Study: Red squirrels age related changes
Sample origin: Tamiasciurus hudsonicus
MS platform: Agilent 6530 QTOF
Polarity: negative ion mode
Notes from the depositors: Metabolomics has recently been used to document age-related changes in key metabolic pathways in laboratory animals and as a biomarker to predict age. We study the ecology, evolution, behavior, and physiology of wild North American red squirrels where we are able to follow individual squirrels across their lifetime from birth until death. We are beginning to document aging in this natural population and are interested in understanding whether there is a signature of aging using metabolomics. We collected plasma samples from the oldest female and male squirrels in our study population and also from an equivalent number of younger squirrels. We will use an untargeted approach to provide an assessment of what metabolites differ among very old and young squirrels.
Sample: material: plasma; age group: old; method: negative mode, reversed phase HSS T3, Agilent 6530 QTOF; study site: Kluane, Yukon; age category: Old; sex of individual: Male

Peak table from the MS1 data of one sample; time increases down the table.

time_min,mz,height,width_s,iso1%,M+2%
22.32,271.228,9.6e3,3,15,-
22.32,954.592,3.6e3,3,-,-
22.32,397.261,1.9e3,4,-,-
22.32,255.231,1.7e3,3,-,-
22.32,597.448,1.7e3,3,-,-
22.32,766.549,1.5e3,3,-,-
22.33,956.554,6.5e3,2,-,-
22.33,703.340,3.0e3,3,47,25
22.33,651.465,2.0e3,2,52,-
22.33,428.135,1.4e3,6,-,-
22.33,345.210,1.4e3,3,-,-
22.34,327.255,7.7e3,3,21,-
22.34,973.628,5.1e3,4,64,30
22.34,820.557,4.8e3,4,47,-
22.34,295.228,4.7e3,4,22,-
22.35,275.199,6.6e3,3,-,-
22.35,844.552,5.3e3,3,51,-
22.35,413.271,5.1e3,3,34,-
22.35,520.268,1.9e3,4,-,-
22.35,622.479,1.6e3,3,-,-
22.35,997.627,5.7e3,3,54,-
22.35,800.511,3.2e3,4,50,-
22.35,389.270,1.6e3,5,-,-
22.35,546.283,1.6e3,3,-,-
22.35,512.338,1.5e3,4,-,-
22.36,658.335,9.6e3,4,34,-
22.36,676.302,5.4e3,4,33,-
22.36,423.311,4.4e3,3,-,-
22.36,598.292,3.3e3,4,-,-
22.36,365.265,3.1e3,3,-,-
22.36,380.132,3.0e3,3,-,-
22.36,313.271,2.4e3,7,-,-
22.36,358.252,2.2e3,3,-,-
22.36,597.489,2.2e3,3,53,-
22.36,856.517,1.6e3,4,-,-
22.36,746.534,1.5e3,4,-,-
22.37,564.331,6.0e3,5,32,-
22.37,460.283,4.3e3,2,34,-
22.37,319.188,4.2e3,3,-,-
22.37,850.527,2.6e3,3,47,34
